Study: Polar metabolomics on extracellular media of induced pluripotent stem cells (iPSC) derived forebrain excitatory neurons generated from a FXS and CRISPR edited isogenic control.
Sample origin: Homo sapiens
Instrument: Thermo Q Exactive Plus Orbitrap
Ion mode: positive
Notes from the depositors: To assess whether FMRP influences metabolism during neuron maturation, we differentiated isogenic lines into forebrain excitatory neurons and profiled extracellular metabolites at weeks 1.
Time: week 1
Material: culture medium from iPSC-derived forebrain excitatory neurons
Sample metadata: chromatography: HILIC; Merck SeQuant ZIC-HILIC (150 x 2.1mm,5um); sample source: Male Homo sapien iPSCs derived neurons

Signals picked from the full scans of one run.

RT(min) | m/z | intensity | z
13.10 | 175.110 | 2.2e5 | -
13.10 | 175.107 | 9.6e4 | -
13.10 | 233.915 | 7.3e4 | -
13.10 | 209.128 | 3.1e4 | -
13.13 | 175.131 | 6.5e4 | -
13.13 | 235.913 | 6.2e4 | -
13.13 | 128.143 | 2.1e4 | -
13.18 | 175.098 | 8.9e4 | -
13.18 | 212.106 | 4.2e4 | -
13.18 | 213.075 | 4.1e4 | -
13.18 | 106.052 | 2.6e4 | -
13.18 | 130.162 | 2.6e4 | -
13.18 | 156.080 | 2.6e4 | -
13.20 | 175.127 | 3.4e5 | -
13.20 | 292.198 | 8.8e4 | -
13.20 | 175.142 | 8.7e4 | -
13.20 | 180.136 | 8.1e4 | -
13.20 | 175.100 | 6.0e4 | -
13.20 | 175.136 | 4.9e4 | -
13.20 | 239.149 | 4.5e4 | -
13.20 | 180.074 | 3.7e4 | -
13.20 | 101.060 | 3.6e4 | -
13.20 | 168.102 | 3.4e4 | -
13.20 | 240.112 | 2.8e4 | -
13.20 | 232.169 | 2.8e4 | -
13.20 | 219.070 | 2.8e4 | -
13.20 | 149.013 | 2.6e4 | -
13.20 | 311.049 | 2.4e4 | -
13.22 | 70.066 | 3.5e5 | -
13.22 | 393.194 | 7.5e4 | -
13.22 | 317.060 | 4.8e4 | -
13.22 | 392.226 | 3.6e4 | -
13.22 | 115.050 | 2.8e4 | -
13.22 | 160.133 | 2.8e4 | -
13.22 | 259.063 | 2.8e4 | -
13.25 | 157.108 | 1.1e5 | -
13.25 | 241.065 | 5.2e4 | -
13.25 | 325.047 | 3.2e4 | -
13.27 | 219.083 | 4.4e5 | -
13.27 | 371.212 | 2.2e5 | -
